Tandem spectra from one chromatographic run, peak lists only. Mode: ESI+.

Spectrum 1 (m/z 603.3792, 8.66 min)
strong (above 30% of base peak): [603.380]
medium (10-30%): [311.299, 601.440]
weak (below 10%): [312.307]

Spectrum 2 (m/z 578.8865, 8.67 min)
strong (above 30% of base peak): [311.300]
medium (10-30%): [167.057, 312.302]

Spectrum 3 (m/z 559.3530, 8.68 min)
strong (above 30% of base peak): [559.353]
medium (10-30%): [311.301, 557.408]
weak (below 10%): [312.303]

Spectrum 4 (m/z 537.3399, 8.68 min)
strong (above 30% of base peak): [537.340]
medium (10-30%): [311.299]
weak (below 10%): [109.103, 312.302, 535.330]

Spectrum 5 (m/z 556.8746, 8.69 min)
strong (above 30% of base peak): [311.300]
medium (10-30%): [312.298]

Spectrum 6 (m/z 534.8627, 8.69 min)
strong (above 30% of base peak): [311.298]
medium (10-30%): [89.060, 312.302]

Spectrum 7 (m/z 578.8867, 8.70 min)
strong (above 30% of base peak): [311.299]
medium (10-30%): [149.045, 167.053, 312.295, 475.013]

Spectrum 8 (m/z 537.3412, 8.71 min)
strong (above 30% of base peak): [311.298, 537.340]
weak (below 10%): [133.088, 282.286, 312.302, 313.299, 535.338]

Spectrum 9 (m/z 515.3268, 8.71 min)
strong (above 30% of base peak): [311.298, 515.328]
medium (10-30%): [312.301, 513.382]
weak (below 10%): [95.087]

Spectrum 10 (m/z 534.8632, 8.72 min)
strong (above 30% of base peak): [311.302]
medium (10-30%): [312.306]

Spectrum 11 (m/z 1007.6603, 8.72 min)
strong (above 30% of base peak): [1007.664]
weak (below 10%): [283.275, 309.280, 311.300, 312.304]

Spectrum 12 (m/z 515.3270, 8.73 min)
strong (above 30% of base peak): [311.300, 515.325]
medium (10-30%): [312.302, 513.382]
weak (below 10%): [133.090, 513.327]

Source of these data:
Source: Leptospira
Instrument: maXis
Run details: strain: Paris; medium: medium with vitamin B12; method: C18 LC-MS/MS positive mode, maXis
Title: Leptospira-media-test
